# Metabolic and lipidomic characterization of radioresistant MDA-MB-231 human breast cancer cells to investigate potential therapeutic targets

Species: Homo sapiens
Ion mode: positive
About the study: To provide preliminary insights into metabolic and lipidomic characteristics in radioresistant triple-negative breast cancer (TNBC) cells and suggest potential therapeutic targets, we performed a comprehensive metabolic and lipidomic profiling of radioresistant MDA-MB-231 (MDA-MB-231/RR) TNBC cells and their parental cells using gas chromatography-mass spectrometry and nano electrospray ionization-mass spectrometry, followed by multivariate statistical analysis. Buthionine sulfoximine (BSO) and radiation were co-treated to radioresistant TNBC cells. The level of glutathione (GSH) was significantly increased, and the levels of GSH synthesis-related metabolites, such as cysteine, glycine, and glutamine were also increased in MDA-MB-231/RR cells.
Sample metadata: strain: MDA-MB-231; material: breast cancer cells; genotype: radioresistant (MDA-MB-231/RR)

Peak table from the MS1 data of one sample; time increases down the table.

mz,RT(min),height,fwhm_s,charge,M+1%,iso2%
832.3,0.21,3.1e4,8,-,-,-
790.7,0.21,2.6e4,5,-,-,-
1034.5,0.21,2.3e4,2,-,-,-
706.6,0.21,2.3e4,4,-,-,-
623.1,0.21,2.0e4,2,-,-,-
816.4,0.22,3.6e4,9,-,-,-
1035.1,0.22,2.5e4,10,-,-,-
1015.6,0.22,2.4e4,3,-,-,-
1169.6,0.22,2.2e4,1,-,-,-
830.5,0.22,2.1e4,6,-,-,-
778.1,0.22,2.0e4,6,1,79,-
773.9,0.22,2.0e4,3,-,-,-
626.9,0.22,2.9e4,8,-,-,-
584.9,0.22,2.9e4,4,-,-,-
808.5,0.22,2.5e4,5,-,-,-
1038.6,0.22,2.3e4,5,-,-,-
1008.6,0.22,2.2e4,4,-,-,-
1042.0,0.22,2.2e4,4,-,-,-
590.9,0.22,2.2e4,5,-,-,-
822.6,0.22,2.1e4,3,-,-,-
794.5,0.22,2.1e4,8,-,-,-
834.9,0.22,2.6e4,6,-,-,-
986.2,0.22,2.5e4,7,1,66,-
580.2,0.22,2.3e4,2,-,-,-
616.0,0.22,2.2e4,6,-,-,-
835.3,0.22,2.2e4,1,-,-,-
810.1,0.22,2.0e4,2,-,-,-
640.3,0.22,2.0e4,3,-,-,-
774.2,0.22,2.0e4,6,-,-,-
820.4,0.22,4.2e4,7,-,-,-
790.1,0.22,3.3e4,7,-,-,-
799.3,0.22,3.0e4,5,-,-,-
796.5,0.22,2.3e4,11,-,-,-
640.1,0.22,2.2e4,2,-,-,-
783.2,0.22,2.0e4,9,-,-,-
532.1,0.22,4.2e4,7,1,45,-
1009.8,0.22,3.9e4,3,-,-,-
703.6,0.22,3.0e4,7,-,-,-
613.1,0.22,2.6e4,6,-,-,-
687.5,0.22,2.3e4,4,-,-,-
806.1,0.22,2.0e4,3,-,-,-
686.8,0.22,2.0e4,9,-,-,-
1036.0,0.23,2.6e4,3,1,85,-
676.0,0.23,2.4e4,4,-,-,-
719.5,0.23,2.2e4,10,-,-,-
748.6,0.23,2.1e4,2,-,-,-
808.9,0.23,2.1e4,2,-,-,-
758.3,0.23,3.8e4,3,-,-,-
508.5,0.23,3.3e4,2,-,-,-
563.7,0.23,2.9e4,4,-,-,-
590.7,0.23,2.5e4,13,-,-,-
831.0,0.23,2.5e4,4,-,-,-
1039.1,0.23,2.1e4,1,-,-,-
535.0,0.23,2.0e4,3,-,-,-
579.0,0.23,4.3e4,3,-,-,-
785.7,0.23,4.3e4,3,-,-,-
817.1,0.23,4.3e4,3,-,-,-
721.4,0.23,2.8e4,6,1,40,-
814.9,0.23,2.6e4,1,-,-,-
784.2,0.23,2.5e4,5,-,-,-
772.6,0.23,2.4e4,5,-,-,-
1014.7,0.23,2.4e4,2,-,-,-
811.5,0.23,2.3e4,6,-,-,-
642.5,0.23,2.2e4,7,-,-,-
642.2,0.23,2.1e4,1,-,-,-
1168.3,0.23,2.1e4,6,-,-,-
592.6,0.23,4.0e4,4,-,-,-
1009.0,0.23,3.6e4,2,-,-,-
721.5,0.23,3.1e4,2,1,36,-
734.5,0.23,3.0e4,4,-,-,-
686.2,0.23,2.4e4,6,-,-,-
746.5,0.23,3.1e4,11,-,-,-
704.0,0.23,2.3e4,2,-,-,-
747.8,0.23,2.2e4,4,-,-,-
626.2,0.24,3.0e4,4,-,-,-
744.6,0.24,2.5e4,2,-,-,-
821.7,0.24,2.5e4,2,-,-,-
537.3,0.24,2.4e4,10,-,-,-
775.5,0.24,2.2e4,2,-,-,-
763.9,0.24,2.2e4,4,-,-,-
608.0,0.24,2.2e4,1,-,-,-
897.2,0.24,2.0e4,5,-,-,-
642.1,0.24,2.0e4,11,-,-,-
631.0,0.24,2.0e4,5,-,-,-
612.1,0.24,3.1e4,7,-,-,-
824.0,0.24,2.8e4,1,-,-,-
579.9,0.24,2.7e4,3,-,-,-
748.5,0.24,2.6e4,7,-,-,-
704.6,0.24,2.3e4,7,-,-,-
721.7,0.24,2.0e4,2,-,-,-
680.3,0.24,2.0e4,4,-,-,-
785.3,0.24,3.6e4,3,-,-,-
816.5,0.24,3.3e4,10,-,-,-
825.9,0.24,2.7e4,6,1,74,-
1043.3,0.24,2.0e4,2,1,78,-
817.4,0.24,3.6e4,5,-,-,-
796.9,0.24,2.3e4,5,-,-,-
632.8,0.24,2.1e4,11,-,-,-
622.2,0.24,2.0e4,4,-,-,-
595.9,0.25,3.3e4,10,-,-,-
734.5,0.25,3.2e4,8,1,51,-
960.1,0.25,2.4e4,3,-,-,-
599.0,0.25,2.3e4,10,-,-,-
796.5,0.25,2.5e4,5,-,-,-
626.0,0.25,2.5e4,6,-,-,-
718.4,0.25,2.4e4,5,-,-,-
825.6,0.25,2.4e4,5,-,-,-
812.7,0.25,2.4e4,3,-,-,-
538.3,0.25,2.0e4,4,-,-,-
1062.5,0.25,2.4e4,3,-,-,-
822.0,0.25,2.3e4,3,-,-,-
1033.9,0.25,2.2e4,2,-,-,-
504.5,0.25,2.4e4,12,-,-,-
1038.7,0.25,2.0e4,2,-,-,-
523.5,0.25,2.0e4,1,-,-,-
794.8,0.25,2.0e4,3,-,-,-
578.8,0.25,4.2e4,4,-,-,-
815.2,0.25,3.6e4,9,-,-,-
579.4,0.25,3.0e4,9,-,-,-
809.5,0.25,2.6e4,3,-,-,-
564.2,0.25,2.5e4,10,-,-,-
750.4,0.25,2.1e4,3,-,-,-
832.7,0.26,2.9e4,5,-,-,-
833.0,0.26,3.2e4,8,-,-,-
790.5,0.26,3.0e4,9,-,-,-
797.4,0.26,2.8e4,5,-,-,-
820.6,0.26,2.7e4,1,-,-,-
1168.5,0.26,2.5e4,2,-,-,-
810.1,0.26,2.4e4,6,-,-,-
835.1,0.26,2.4e4,4,-,-,-
985.4,0.26,3.2e4,6,-,-,-
776.5,0.26,2.6e4,5,-,-,-
823.3,0.26,2.4e4,2,-,-,-
706.6,0.26,2.1e4,4,-,-,-
576.9,0.26,4.2e4,5,-,-,-
733.5,0.26,3.1e4,9,-,-,-
564.3,0.26,3.1e4,4,-,-,-
775.5,0.26,2.9e4,3,-,-,-
843.9,0.26,2.8e4,3,-,-,-
808.5,0.26,2.5e4,3,-,-,-
593.6,0.26,2.5e4,3,-,-,-
795.9,0.26,2.2e4,10,-,-,-
596.1,0.26,3.5e4,6,-,-,-
627.1,0.26,3.2e4,6,-,-,-
607.2,0.26,3.0e4,5,-,-,-
769.2,0.26,2.6e4,1,-,-,-
685.1,0.26,2.5e4,9,-,-,-
1071.2,0.26,2.1e4,2,1,98,-
799.7,0.27,3.5e4,4,-,-,-
579.7,0.27,3.0e4,5,1,49,-
813.2,0.27,2.7e4,6,-,-,-
684.1,0.27,2.5e4,4,-,-,-
480.6,0.27,2.2e4,8,-,-,-
894.9,0.27,2.1e4,2,-,-,-
684.6,0.27,2.0e4,4,-,-,-
614.5,0.27,2.3e4,15,-,-,-
612.9,0.27,2.2e4,6,-,-,-
774.7,0.27,3.3e4,7,-,-,-
798.3,0.27,2.6e4,5,-,-,-
687.1,0.27,2.5e4,8,-,-,-
811.2,0.27,2.2e4,6,-,-,-
613.3,0.27,2.2e4,3,-,-,-
783.8,0.27,2.2e4,7,-,-,-
824.2,0.27,2.1e4,2,-,-,-
792.4,0.27,2.1e4,10,-,-,-
773.5,0.27,2.0e4,4,-,-,-
1037.0,0.27,2.7e4,4,-,-,-
676.5,0.27,2.1e4,5,-,-,-
640.1,0.27,2.1e4,6,-,-,-
594.3,0.27,4.0e4,5,-,-,-
1014.6,0.27,4.0e4,2,-,-,-
607.5,0.27,3.2e4,2,-,-,-
811.8,0.27,2.4e4,5,-,-,-
615.4,0.27,2.1e4,4,-,-,-
606.4,0.27,2.0e4,11,-,-,-
611.5,0.28,3.4e4,3,-,-,-
821.2,0.28,2.7e4,3,-,-,-
533.1,0.28,2.2e4,3,-,-,-
623.9,0.28,2.1e4,9,-,-,-
721.7,0.28,2.5e4,1,-,-,-
809.6,0.28,2.4e4,21,-,-,-
772.9,0.28,2.2e4,16,-,-,-
1038.0,0.28,2.1e4,8,-,-,-
1042.2,0.28,2.0e4,4,-,-,-
824.7,0.28,2.6e4,7,-,-,-
623.0,0.28,2.6e4,6,-,-,-
628.0,0.28,2.5e4,3,-,-,-
823.3,0.28,2.5e4,2,-,-,-
796.0,0.28,2.4e4,10,-,-,-
642.7,0.28,2.3e4,5,-,-,-
778.3,0.28,2.0e4,3,-,-,-
815.1,0.28,3.7e4,6,-,-,-
759.3,0.28,3.3e4,3,-,-,-
895.6,0.28,3.3e4,9,-,-,-
625.5,0.28,2.7e4,7,-,-,-
596.4,0.28,2.2e4,4,-,-,-
508.6,0.28,3.2e4,5,-,-,-
703.5,0.28,3.1e4,4,-,-,-
806.5,0.28,2.4e4,9,-,-,-
759.9,0.29,3.5e4,1,-,-,-
718.5,0.29,2.5e4,4,-,-,-
730.4,0.29,2.4e4,1,-,-,-
625.8,0.29,2.3e4,3,-,-,-
792.7,0.29,2.2e4,2,-,-,-
758.1,0.29,3.0e4,5,-,-,-
685.7,0.29,2.2e4,2,-,-,-
592.7,0.29,4.2e4,4,-,-,-
768.4,0.29,2.6e4,2,-,-,-
824.7,0.29,2.2e4,4,-,-,-
744.4,0.29,2.0e4,4,-,-,-
806.0,0.29,2.4e4,3,1,61,-
835.2,0.29,2.2e4,4,-,-,-
824.1,0.29,2.1e4,1,-,-,-
1037.9,0.29,2.1e4,4,-,-,-
590.2,0.29,2.0e4,3,-,-,-
747.5,0.29,2.6e4,8,-,-,-
641.1,0.29,2.5e4,9,-,-,-
836.3,0.29,2.1e4,3,-,-,-
705.7,0.29,2.0e4,3,-,-,-
1071.6,0.29,2.0e4,5,-,-,-
1009.4,0.30,4.4e4,5,-,-,-
1168.5,0.30,3.5e4,2,-,-,-
1036.5,0.30,3.0e4,7,-,-,-
790.1,0.30,3.0e4,10,-,-,-
834.6,0.30,2.4e4,3,-,-,-
772.6,0.30,2.3e4,4,-,-,-
735.7,0.30,2.1e4,1,-,-,-
657.1,0.30,2.0e4,1,-,-,-
580.8,0.30,2.0e4,5,-,-,-
1008.7,0.30,2.3e4,2,-,-,-
504.7,0.30,2.2e4,5,-,-,-
837.2,0.30,2.1e4,3,-,-,-
1015.3,0.30,2.0e4,4,-,-,-
825.4,0.30,2.0e4,3,-,-,-
817.8,0.30,2.9e4,2,-,-,-
590.8,0.30,2.6e4,2,-,-,-
685.3,0.30,2.4e4,6,-,-,-
622.7,0.30,2.3e4,7,-,-,-
1070.2,0.30,2.0e4,4,1,66,-
758.9,0.30,4.2e4,2,-,-,-
704.7,0.30,2.7e4,3,-,-,-
775.7,0.30,2.5e4,8,-,-,-
770.6,0.30,2.5e4,2,-,-,-
824.9,0.30,2.3e4,8,-,-,-
830.6,0.30,2.0e4,3,-,-,-
768.5,0.30,2.9e4,3,-,-,-
606.9,0.30,2.8e4,6,-,-,-
1039.0,0.30,2.4e4,4,-,-,-
706.7,0.30,2.3e4,1,-,-,-
785.4,0.31,3.7e4,3,-,-,-
609.6,0.31,3.5e4,3,-,-,-
816.6,0.31,3.5e4,9,-,-,-
612.3,0.31,2.7e4,3,-,-,-
768.7,0.31,2.3e4,1,-,-,-
796.0,0.31,2.7e4,6,-,-,-
522.6,0.31,2.6e4,7,-,-,-
735.4,0.31,2.6e4,4,-,-,-
685.0,0.31,2.4e4,1,-,-,-
592.6,0.31,3.5e4,1,-,-,-
782.6,0.31,3.2e4,5,-,-,-
798.9,0.31,3.1e4,15,-,-,-
685.2,0.31,2.7e4,6,-,-,-
626.6,0.31,2.7e4,4,-,-,-
734.1,0.31,2.5e4,2,-,-,-
776.0,0.31,2.3e4,15,-,-,-
616.9,0.31,2.3e4,4,-,-,-
631.0,0.31,2.1e4,10,-,-,-
582.5,0.31,2.1e4,1,-,-,-
623.1,0.31,2.6e4,9,-,-,-
607.7,0.31,2.1e4,3,-,-,-
640.3,0.31,2.0e4,4,-,-,-
823.8,0.31,2.0e4,5,-,-,-
985.3,0.32,3.6e4,8,-,-,-
895.5,0.32,3.5e4,4,-,-,-
1014.4,0.32,3.4e4,5,-,-,-
808.5,0.32,3.3e4,4,-,-,-
576.1,0.32,2.7e4,1,-,-,-
1035.4,0.32,2.3e4,6,-,-,-
591.8,0.32,2.3e4,8,-,-,-
1032.9,0.32,2.0e4,2,-,-,-
639.0,0.32,2.0e4,11,-,-,-
720.1,0.32,3.5e4,0,-,-,-
832.9,0.32,3.3e4,5,1,58,-
797.8,0.32,3.1e4,3,-,-,-
783.5,0.32,3.1e4,6,-,-,-
762.5,0.32,3.0e4,7,1,51,-
798.6,0.32,2.6e4,7,-,-,-
590.9,0.32,2.6e4,9,-,-,-
1056.1,0.32,2.2e4,6,-,-,-
633.1,0.32,2.0e4,2,-,-,-
785.3,0.32,3.0e4,0,-,-,-
746.5,0.32,3.6e4,6,-,-,-
1036.2,0.32,2.8e4,2,1,96,-
592.0,0.32,2.8e4,9,-,-,-
1008.5,0.32,2.6e4,2,-,-,-
509.0,0.32,2.2e4,1,-,-,-
1033.7,0.32,2.1e4,5,-,-,-
820.9,0.32,2.1e4,1,-,-,-
1072.8,0.32,2.1e4,1,1,66,-
783.8,0.32,2.1e4,2,-,-,-
795.6,0.32,2.1e4,11,-,-,-
810.7,0.32,2.1e4,1,-,-,-
796.2,0.32,2.0e4,2,-,-,-
704.2,0.32,2.7e4,7,1,49,-
576.7,0.33,4.0e4,17,-,-,-
810.4,0.33,2.7e4,5,-,-,-
721.2,0.33,2.4e4,8,-,-,-
598.4,0.33,2.0e4,3,-,-,-
776.0,0.33,2.0e4,2,-,-,-
627.0,0.33,3.2e4,10,-,-,-
896.0,0.33,3.0e4,10,-,-,-
1033.2,0.33,2.4e4,2,-,-,-
564.5,0.33,2.4e4,1,-,-,-
843.9,0.33,2.1e4,4,-,-,-
718.7,0.33,2.0e4,2,-,-,-
533.2,0.33,2.0e4,5,-,-,-
1039.3,0.33,2.8e4,3,1,72,-
797.0,0.33,2.5e4,4,-,-,-
769.5,0.33,2.4e4,2,-,-,-
811.6,0.33,2.4e4,4,-,-,-
748.4,0.33,2.2e4,6,-,-,-
686.4,0.33,2.1e4,5,-,-,-
832.0,0.33,2.9e4,4,-,-,-
782.6,0.33,2.9e4,3,-,-,-
809.7,0.33,2.9e4,3,-,-,-
835.1,0.33,2.4e4,2,-,-,-
614.3,0.33,2.1e4,2,-,-,-
671.2,0.33,2.0e4,5,-,-,-
1071.9,0.33,2.0e4,3,-,-,-
508.6,0.34,4.4e4,4,-,-,-
820.7,0.34,3.6e4,4,-,-,-
1043.7,0.34,2.2e4,3,-,-,-
720.2,0.34,4.0e4,4,-,-,-
817.6,0.34,3.9e4,3,-,-,-
480.6,0.34,2.2e4,3,-,-,-
778.2,0.34,2.1e4,3,-,-,-
781.4,0.34,2.0e4,7,-,-,-
768.3,0.34,2.8e4,3,-,-,-
1034.3,0.34,2.8e4,2,-,-,-
684.9,0.34,2.6e4,1,-,-,-
777.5,0.34,2.5e4,1,-,-,-
896.4,0.34,2.5e4,3,-,-,-
640.8,0.34,2.3e4,16,-,-,-
537.0,0.34,2.3e4,6,-,-,-
812.6,0.34,2.2e4,4,-,-,-
622.7,0.34,2.2e4,6,-,-,-
828.3,0.34,2.0e4,2,-,-,-
799.6,0.34,3.1e4,5,-,-,-
626.9,0.34,3.1e4,5,-,-,-
608.0,0.34,3.1e4,2,-,-,-
716.3,0.34,2.0e4,6,-,-,-
1169.3,0.34,3.0e4,3,-,-,-
744.4,0.34,2.6e4,7,-,-,-
609.9,0.35,4.3e4,17,-,-,-
592.4,0.35,3.3e4,2,-,-,-
808.6,0.35,3.0e4,3,-,-,-
611.5,0.35,3.0e4,2,-,-,-
706.5,0.35,2.4e4,2,1,68,-
1055.4,0.35,2.0e4,2,-,-,-
820.1,0.35,4.4e4,9,-,-,-
1010.0,0.35,4.3e4,17,-,-,-
816.9,0.35,4.1e4,8,-,-,-
985.3,0.35,3.7e4,6,1,76,-
585.2,0.35,3.2e4,8,-,-,-
608.1,0.35,2.4e4,1,-,-,-
485.3,0.35,2.3e4,4,-,-,-
626.2,0.35,2.2e4,2,-,-,-
829.0,0.35,2.0e4,2,-,-,-
624.9,0.35,3.3e4,5,-,-,-
1014.4,0.35,3.3e4,5,-,-,-
532.0,0.35,3.0e4,2,-,-,-
564.3,0.35,2.9e4,7,-,-,-
614.9,0.35,2.3e4,1,-,-,-
897.0,0.35,2.1e4,9,-,-,-
720.6,0.35,4.0e4,1,-,-,-
563.4,0.35,3.9e4,1,-,-,-
816.3,0.35,3.4e4,8,-,-,-
805.4,0.35,2.9e4,4,-,-,-
703.5,0.35,2.7e4,5,-,-,-
797.4,0.35,2.4e4,2,-,-,-
522.9,0.35,2.3e4,5,-,-,-
849.7,0.35,2.1e4,1,-,-,-
641.7,0.35,2.1e4,3,-,-,-
533.1,0.35,2.1e4,2,-,-,-
748.4,0.35,2.1e4,8,1,71,-
1000.5,0.35,2.0e4,1,-,-,-
684.1,0.35,3.7e4,3,-,-,-
639.9,0.35,2.2e4,3,-,-,-
480.7,0.35,2.1e4,2,-,-,-
1038.1,0.35,2.0e4,6,1,92,-
810.5,0.36,2.6e4,8,-,-,-
522.7,0.36,2.6e4,9,-,-,-
818.2,0.36,3.8e4,1,-,-,-
595.3,0.36,2.8e4,2,-,-,-
772.7,0.36,2.3e4,4,-,-,-
774.2,0.36,2.3e4,9,-,-,-
1037.6,0.36,2.1e4,17,-,-,-
677.0,0.36,2.1e4,13,-,-,-
796.6,0.36,2.0e4,1,-,-,-
1019.5,0.36,2.7e4,1,-,-,-
